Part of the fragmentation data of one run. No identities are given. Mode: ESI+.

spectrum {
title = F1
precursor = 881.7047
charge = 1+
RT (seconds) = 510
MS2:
881.6953=100
597.4321=4
95.0859=1
63.9545=2
63.9507=3
}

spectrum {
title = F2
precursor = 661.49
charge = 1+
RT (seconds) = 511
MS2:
661.4846=100
89.0602=2
81.0702=1
71.0861=1
57.0705=1
}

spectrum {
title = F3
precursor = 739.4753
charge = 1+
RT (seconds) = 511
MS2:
607.3946=7
589.3867=10
508.3478=19
507.3444=100
452.3247=5
437.3017=7
409.3098=15
397.1985=7
296.1389=5
161.0572=17
}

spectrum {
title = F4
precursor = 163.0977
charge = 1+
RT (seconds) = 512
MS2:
163.0978=100
140.0818=6
136.0870=42
123.0803=8
122.0715=95
121.0639=9
113.9639=9
95.0608=13
81.0452=69
54.0346=85
}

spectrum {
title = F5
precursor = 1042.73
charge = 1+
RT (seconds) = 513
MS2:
1042.7300=100
1041.7273=90
}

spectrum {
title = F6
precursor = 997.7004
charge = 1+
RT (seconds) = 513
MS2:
997.7001=100
}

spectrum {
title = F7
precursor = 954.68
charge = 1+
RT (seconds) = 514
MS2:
954.6779=100
953.6747=96
}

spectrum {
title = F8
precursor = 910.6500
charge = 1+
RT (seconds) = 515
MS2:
910.6514=100
909.6485=87
}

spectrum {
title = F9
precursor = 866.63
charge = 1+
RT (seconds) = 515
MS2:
866.6258=100
865.6224=100
}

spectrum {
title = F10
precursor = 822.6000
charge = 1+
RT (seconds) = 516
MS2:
822.5989=100
821.5957=96
}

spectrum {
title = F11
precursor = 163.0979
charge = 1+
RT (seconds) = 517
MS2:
163.0976=100
136.0869=46
123.0804=6
122.0714=94
121.0762=7
121.0639=8
113.9638=8
95.0607=13
81.0452=68
54.0345=86
}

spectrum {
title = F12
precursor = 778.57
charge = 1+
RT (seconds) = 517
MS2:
778.5729=87
777.5695=100
}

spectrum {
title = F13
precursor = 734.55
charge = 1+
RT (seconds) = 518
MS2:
734.5465=87
733.5431=100
}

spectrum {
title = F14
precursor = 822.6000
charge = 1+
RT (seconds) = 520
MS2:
822.5988=100
821.5956=88
}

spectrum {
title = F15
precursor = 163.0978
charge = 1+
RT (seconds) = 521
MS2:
163.0977=97
146.0713=5
136.0869=44
123.0803=7
122.0715=100
121.0762=6
121.0641=7
95.0608=11
81.0452=67
54.0346=84
}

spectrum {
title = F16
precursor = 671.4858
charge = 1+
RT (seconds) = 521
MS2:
671.4856=9
584.4023=19
583.3967=100
487.3401=13
445.2913=14
431.2771=57
361.1990=9
247.1303=11
211.0581=20
138.0286=13
}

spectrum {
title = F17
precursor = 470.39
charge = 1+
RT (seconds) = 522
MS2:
470.3897=80
469.3863=100
}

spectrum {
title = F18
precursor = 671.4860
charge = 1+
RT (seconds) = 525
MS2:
544.3705=17
543.3651=100
337.2731=7
335.1459=6
263.1246=6
211.0573=2
207.0991=15
89.0601=7
83.0858=2
81.0704=4
}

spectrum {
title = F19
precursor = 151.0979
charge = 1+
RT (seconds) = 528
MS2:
151.0977=100
134.0712=12
124.0870=19
111.0794=66
110.0834=7
110.0716=52
109.0764=16
83.0609=11
69.0453=13
68.0501=14
}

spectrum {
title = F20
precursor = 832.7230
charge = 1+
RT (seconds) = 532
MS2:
312.2976=13
311.2941=100
133.0860=3
89.0601=12
85.1016=3
71.0860=5
}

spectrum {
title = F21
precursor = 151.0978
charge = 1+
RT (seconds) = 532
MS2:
151.0976=100
134.0711=12
124.0870=16
111.0793=69
110.0715=49
109.0764=18
83.0608=11
69.0452=11
68.0501=13
67.0296=7
}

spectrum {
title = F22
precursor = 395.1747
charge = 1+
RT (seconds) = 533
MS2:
395.1735=3
312.1199=6
311.1168=53
182.1537=17
99.1000=3
98.0967=100
96.0811=3
89.0601=3
57.0705=3
}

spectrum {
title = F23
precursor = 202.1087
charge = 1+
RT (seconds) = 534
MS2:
202.1086=20
179.0924=6
175.0979=5
162.0889=7
161.0821=100
134.0713=6
121.0638=4
120.0557=15
93.0451=6
79.0295=5
}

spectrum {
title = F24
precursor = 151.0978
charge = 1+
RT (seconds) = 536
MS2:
151.0977=100
134.0713=12
124.0870=18
111.0794=70
110.0716=50
109.0765=18
84.0561=7
83.0609=10
69.0453=11
68.0501=12
}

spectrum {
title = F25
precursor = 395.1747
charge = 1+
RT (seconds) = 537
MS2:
395.1739=3
312.1192=5
311.1167=54
294.0915=2
182.1538=15
99.0999=4
98.0967=100
96.0809=2
57.0706=3
}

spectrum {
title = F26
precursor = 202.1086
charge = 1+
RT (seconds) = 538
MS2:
202.1085=17
179.0925=6
162.0885=6
161.0820=100
134.0714=5
121.0637=5
120.0556=16
119.0605=3
93.0450=5
79.0295=4
}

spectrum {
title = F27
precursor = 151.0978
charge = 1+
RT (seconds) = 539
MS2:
151.0976=100
134.0712=12
124.0870=16
111.0793=70
110.0715=50
109.0763=16
83.0608=9
69.0453=11
68.0500=12
67.0296=7
}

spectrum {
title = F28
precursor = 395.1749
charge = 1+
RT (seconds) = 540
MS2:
395.1729=2
312.1211=4
311.1170=53
182.1538=16
99.1000=4
98.0968=100
57.0705=4
}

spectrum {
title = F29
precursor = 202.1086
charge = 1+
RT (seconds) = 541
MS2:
202.1087=21
179.0927=5
175.0980=4
162.0892=6
161.0822=100
134.0714=6
121.0639=5
120.0558=19
93.0452=7
79.0296=6
}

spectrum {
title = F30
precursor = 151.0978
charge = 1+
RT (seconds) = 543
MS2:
151.0977=100
134.0713=13
124.0870=17
111.0794=68
110.0716=53
109.0764=19
83.0609=9
69.0453=11
68.0501=12
67.0297=9
}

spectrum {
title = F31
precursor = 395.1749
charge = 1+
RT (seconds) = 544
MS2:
395.1730=3
312.1197=5
311.1168=50
294.0905=2
182.1538=14
99.0999=4
98.0967=100
96.0812=2
89.0600=3
57.0704=3
}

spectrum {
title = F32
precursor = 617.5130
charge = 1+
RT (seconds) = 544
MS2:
135.1168=50
121.1014=73
109.1014=47
107.0858=43
95.0859=99
93.0702=57
83.0859=46
81.0704=100
69.0704=55
67.0549=67
}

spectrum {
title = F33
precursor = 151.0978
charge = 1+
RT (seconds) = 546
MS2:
151.0977=100
134.0713=13
124.0871=16
111.0794=70
110.0716=51
109.0764=17
84.0561=7
83.0608=10
69.0453=10
68.0501=11
}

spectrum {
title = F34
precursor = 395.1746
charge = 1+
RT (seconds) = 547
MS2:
395.1752=2
312.1195=5
311.1169=53
182.1539=17
99.0997=4
98.0968=100
96.0811=3
89.0600=4
85.0653=2
57.0705=3
}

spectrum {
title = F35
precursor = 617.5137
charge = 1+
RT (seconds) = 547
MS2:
135.1168=48
121.1013=53
109.1014=57
107.0857=44
95.0859=100
93.0704=48
83.0860=47
81.0704=95
69.0705=49
67.0548=65
}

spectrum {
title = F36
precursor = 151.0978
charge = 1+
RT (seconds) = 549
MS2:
151.0976=100
134.0711=11
124.0870=18
111.0794=65
110.0715=47
109.0764=19
83.0608=9
69.0453=9
68.0500=11
67.0296=7
}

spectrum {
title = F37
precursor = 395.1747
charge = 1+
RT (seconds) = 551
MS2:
395.1747=3
312.1198=5
311.1169=50
294.0919=2
182.1537=15
99.1000=3
98.0967=100
96.0811=3
57.0705=3
}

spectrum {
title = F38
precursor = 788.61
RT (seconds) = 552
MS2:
312.2973=11
311.2941=100
133.0859=3
89.0601=11
85.1016=3
71.0861=5
57.0705=5
}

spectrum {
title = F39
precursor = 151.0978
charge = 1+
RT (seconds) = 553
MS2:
151.0976=100
134.0713=11
124.0871=17
111.0794=72
110.0716=48
109.0765=16
83.0609=10
69.0453=10
68.0501=11
67.0297=9
}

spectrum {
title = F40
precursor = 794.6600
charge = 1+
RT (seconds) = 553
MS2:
794.6567=100
510.3860=1
509.3794=2
}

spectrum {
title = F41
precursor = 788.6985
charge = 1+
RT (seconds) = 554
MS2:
312.2974=11
311.2942=100
133.0859=3
89.0602=11
85.1016=3
71.0861=4
57.0705=5
}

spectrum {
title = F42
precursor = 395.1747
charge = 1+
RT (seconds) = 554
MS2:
312.1195=4
311.1167=48
182.1537=13
99.1000=3
98.0967=100
57.0705=2
}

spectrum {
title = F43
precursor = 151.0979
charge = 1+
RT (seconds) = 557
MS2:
151.0977=100
134.0713=11
124.0870=18
111.0794=74
110.0716=46
109.0764=19
83.0609=10
69.0453=10
68.0501=12
67.0297=11
}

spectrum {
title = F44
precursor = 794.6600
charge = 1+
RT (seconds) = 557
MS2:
794.6578=100
721.2152=1
510.3869=1
509.3833=2
126.1031=1
96.0560=2
85.0764=1
}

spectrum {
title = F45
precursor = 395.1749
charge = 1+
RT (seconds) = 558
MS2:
395.1733=3
312.1201=5
311.1170=50
294.0907=2
182.1540=17
99.1000=4
98.0968=100
96.0811=3
57.0705=3
}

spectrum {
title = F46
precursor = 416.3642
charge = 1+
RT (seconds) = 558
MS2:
416.3643=10
205.1222=4
191.1066=31
177.0910=9
163.0752=3
152.0807=9
151.0753=100
150.0675=43
71.0861=4
57.0706=4
}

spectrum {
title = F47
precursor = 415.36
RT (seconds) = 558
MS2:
205.1224=5
191.1066=28
177.0909=14
163.0751=4
152.0828=6
151.0753=100
150.0675=30
149.0959=4
71.0861=5
57.0706=7
}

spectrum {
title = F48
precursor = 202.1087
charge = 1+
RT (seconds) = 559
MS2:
202.1088=21
179.0926=6
175.0977=5
162.0893=7
161.0821=100
134.0713=5
121.0643=4
120.0558=16
93.0451=6
79.0296=6
}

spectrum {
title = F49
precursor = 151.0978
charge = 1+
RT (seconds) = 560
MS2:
151.0976=100
134.0713=12
124.0871=18
111.0794=72
110.0716=50
109.0765=19
83.0608=10
69.0453=11
68.0501=11
67.0297=10
}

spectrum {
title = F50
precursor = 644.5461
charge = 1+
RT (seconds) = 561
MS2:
313.2737=73
123.1170=26
109.1015=68
95.0860=100
85.1015=43
83.0860=34
81.0704=80
71.0861=61
67.0548=64
57.0706=65
}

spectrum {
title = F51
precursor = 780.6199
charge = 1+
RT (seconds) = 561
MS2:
312.2979=10
311.2942=90
172.1413=5
171.1379=100
126.1025=2
112.0872=2
109.1014=2
57.0705=7
}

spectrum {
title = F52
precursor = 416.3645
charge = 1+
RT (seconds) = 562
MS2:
416.3650=7
205.1228=4
192.1099=3
191.1065=23
177.0911=8
164.0834=4
152.0813=11
151.0753=100
150.0675=27
57.0705=3
}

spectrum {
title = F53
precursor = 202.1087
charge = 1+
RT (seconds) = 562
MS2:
202.1086=16
179.0925=5
175.0977=4
162.0887=5
161.0821=100
134.0712=4
121.0640=4
120.0558=16
93.0451=6
79.0295=5
}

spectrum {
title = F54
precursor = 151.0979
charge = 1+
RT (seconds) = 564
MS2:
151.0975=100
134.0713=12
124.0870=19
111.0793=78
110.0715=51
109.0764=17
83.0608=10
69.0453=11
68.0501=12
67.0297=8
}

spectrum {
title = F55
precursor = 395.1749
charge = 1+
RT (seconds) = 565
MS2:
395.1742=3
312.1190=6
311.1168=50
294.0900=3
182.1538=15
99.1002=2
98.0967=100
96.0811=2
57.0706=3
}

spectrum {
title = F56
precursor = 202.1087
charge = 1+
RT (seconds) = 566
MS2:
202.1086=19
179.0927=5
175.0977=4
162.0879=6
161.0821=100
134.0713=6
121.0641=4
120.0558=16
93.0452=5
79.0296=5
}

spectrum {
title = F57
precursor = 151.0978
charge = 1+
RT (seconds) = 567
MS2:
151.0977=100
134.0713=13
124.0871=17
111.0794=76
110.0716=50
109.0765=15
83.0609=9
69.0453=12
68.0501=12
67.0297=10
}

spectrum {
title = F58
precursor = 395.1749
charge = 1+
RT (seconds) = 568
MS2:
312.1206=5
311.1167=51
294.0902=2
182.1538=18
99.0999=3
98.0967=100
85.0651=2
57.0705=3
}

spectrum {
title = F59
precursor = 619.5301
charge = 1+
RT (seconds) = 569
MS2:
135.1168=39
121.1013=48
109.1015=65
97.1015=37
95.0859=89
83.0861=60
81.0703=100
69.0704=60
67.0548=56
57.0705=42
}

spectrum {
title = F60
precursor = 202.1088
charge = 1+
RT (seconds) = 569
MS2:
202.1088=17
179.0925=6
162.0883=6
161.0822=100
134.0715=4
121.0637=5
120.0558=17
119.0606=4
93.0451=5
79.0295=5
}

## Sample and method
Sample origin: Euphorbiaceae
Mass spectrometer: Q-Exactive Plus
Preparation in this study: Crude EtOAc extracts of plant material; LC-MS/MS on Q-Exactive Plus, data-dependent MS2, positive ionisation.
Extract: ethyl acetate
Material: plant crude extract
Method: Q-Exactive Plus, ddMS2, positive mode
Setting: New Caledonia
Study: New Caledonian Euphorbiaceae part2
